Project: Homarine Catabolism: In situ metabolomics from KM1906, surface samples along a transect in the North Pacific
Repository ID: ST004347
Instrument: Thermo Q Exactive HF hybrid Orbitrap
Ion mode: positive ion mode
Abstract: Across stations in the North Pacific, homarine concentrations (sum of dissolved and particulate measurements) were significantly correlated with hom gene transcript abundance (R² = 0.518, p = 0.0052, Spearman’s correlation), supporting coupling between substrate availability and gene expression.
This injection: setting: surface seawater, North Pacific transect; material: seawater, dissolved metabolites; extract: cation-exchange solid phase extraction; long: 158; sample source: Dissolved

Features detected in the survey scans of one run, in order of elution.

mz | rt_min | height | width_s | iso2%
382.130 | 7.88 | 1.8e4 | 37 | -
138.137 | 7.89 | 6.1e4 | 22 | -
107.086 | 7.89 | 2.2e4 | 35 | -
92.132 | 7.89 | 2.1e4 | 13 | -
164.982 | 7.89 | 1.9e4 | 19 | -
198.128 | 7.89 | 1.8e4 | 22 | -
188.128 | 7.89 | 1.8e4 | 12 | -
98.024 | 7.89 | 1.7e4 | 12 | -
93.138 | 7.91 | 6.0e4 | 22 | -
291.070 | 7.91 | 4.0e4 | 25 | -
140.082 | 7.91 | 2.2e4 | 7 | -
136.112 | 7.91 | 1.9e4 | 11 | -
145.170 | 7.91 | 1.7e4 | 19 | -
112.095 | 7.92 | 3.1e4 | 23 | -
248.164 | 7.92 | 2.7e4 | 26 | -
384.359 | 7.92 | 2.1e4 | 89 | -
159.157 | 7.92 | 1.7e4 | 11 | -
128.071 | 7.94 | 9.8e4 | 12 | -
357.099 | 7.94 | 2.2e4 | 13 | -
208.181 | 7.94 | 2.0e4 | 11 | -
174.124 | 7.96 | 9.0e4 | 20 | -
111.044 | 7.96 | 6.7e4 | 21 | -
332.186 | 7.96 | 1.9e4 | 19 | -
137.082 | 7.96 | 1.8e4 | 17 | -
318.301 | 7.96 | 1.7e4 | 8 | -
160.097 | 7.97 | 4.3e4 | 20 | -
140.059 | 7.97 | 4.0e4 | 21 | -
164.046 | 7.97 | 1.8e4 | 11 | -
124.100 | 7.99 | 8.8e4 | 7 | -
244.264 | 7.99 | 1.8e4 | 16 | -
200.071 | 8.00 | 6.0e4 | 20 | -
162.907 | 8.02 | 2.2e4 | 27 | -
186.113 | 8.02 | 2.0e4 | 25 | -
170.154 | 8.02 | 1.8e4 | 10 | -
128.071 | 8.04 | 1.2e5 | 9 | -
191.139 | 8.05 | 3.7e4 | 18 | -
166.086 | 8.05 | 2.2e4 | 26 | -
139.053 | 8.07 | 2.6e4 | 14 | -
123.041 | 8.08 | 1.1e5 | 33 | -
252.080 | 8.08 | 2.4e4 | 17 | -
680.481 | 8.08 | 2.0e4 | 29 | -
135.055 | 8.10 | 7.9e4 | 19 | -
384.403 | 8.10 | 3.7e4 | 87 | -
200.968 | 8.10 | 2.6e4 | 31 | -
193.134 | 8.10 | 2.3e4 | 32 | -
430.025 | 8.10 | 2.1e4 | 31 | -
82.066 | 8.10 | 1.9e4 | 32 | -
91.051 | 8.10 | 1.8e4 | 39 | -
366.373 | 8.10 | 1.7e4 | 13 | -
261.144 | 8.12 | 1.8e4 | 41 | -
112.040 | 8.13 | 7.0e4 | 21 | -
159.077 | 8.13 | 2.5e4 | 21 | -
142.080 | 8.13 | 2.4e4 | 36 | -
338.870 | 8.13 | 2.1e4 | 52 | -
362.024 | 8.13 | 2.0e4 | 11 | -
155.118 | 8.15 | 2.0e4 | 30 | -
708.512 | 8.16 | 2.1e4 | 41 | -
360.181 | 8.18 | 1.9e4 | 32 | -
315.921 | 8.18 | 1.8e4 | 28 | -
296.918 | 8.18 | 1.7e4 | 20 | -
251.103 | 8.18 | 1.7e4 | 7 | -
168.946 | 8.20 | 6.6e4 | 54 | -
356.881 | 8.20 | 6.1e4 | 44 | -
402.885 | 8.20 | 2.1e4 | 42 | -
89.060 | 8.20 | 1.9e4 | 36 | -
280.900 | 8.20 | 1.8e4 | 27 | -
216.066 | 8.21 | 5.8e4 | 24 | -
69.045 | 8.21 | 3.7e4 | 30 | -
85.052 | 8.21 | 3.5e4 | 21 | -
244.093 | 8.21 | 3.0e4 | 22 | -
127.087 | 8.21 | 2.5e4 | 68 | -
136.062 | 8.21 | 2.3e4 | 77 | -
100.040 | 8.21 | 2.1e4 | 47 | -
445.165 | 8.21 | 2.1e4 | 43 | -
284.295 | 8.21 | 1.9e4 | 17 | -
268.155 | 8.21 | 1.7e4 | 12 | -
84.081 | 8.21 | 1.7e4 | 9 | -
96.056 | 8.23 | 3.8e4 | 14 | -
129.077 | 8.23 | 2.1e4 | 13 | -
144.928 | 8.24 | 9.2e4 | 68 | -
123.056 | 8.24 | 2.8e4 | 42 | -
205.964 | 8.24 | 2.1e4 | 16 | -
97.051 | 8.24 | 1.9e4 | 9 | -
101.080 | 8.24 | 1.9e4 | 10 | -
166.064 | 8.24 | 1.9e4 | 21 | -
209.013 | 8.24 | 1.8e4 | 25 | -
141.983 | 8.24 | 1.8e4 | 19 | -
140.021 | 8.24 | 1.8e4 | 8 | -
161.092 | 8.26 | 1.1e5 | 18 | -
112.051 | 8.26 | 8.7e4 | 18 | -
188.027 | 8.26 | 3.9e4 | 43 | -
130.050 | 8.26 | 2.3e4 | 22 | -
275.928 | 8.26 | 1.9e4 | 27 | -
186.944 | 8.26 | 1.9e4 | 16 | -
125.108 | 8.28 | 6.0e4 | 91 | -
82.053 | 8.28 | 4.1e4 | 58 | -
120.056 | 8.28 | 3.6e4 | 29 | -
203.966 | 8.28 | 2.5e4 | 13 | -
266.075 | 8.28 | 2.4e4 | 19 | -
187.126 | 8.28 | 1.9e4 | 38 | -
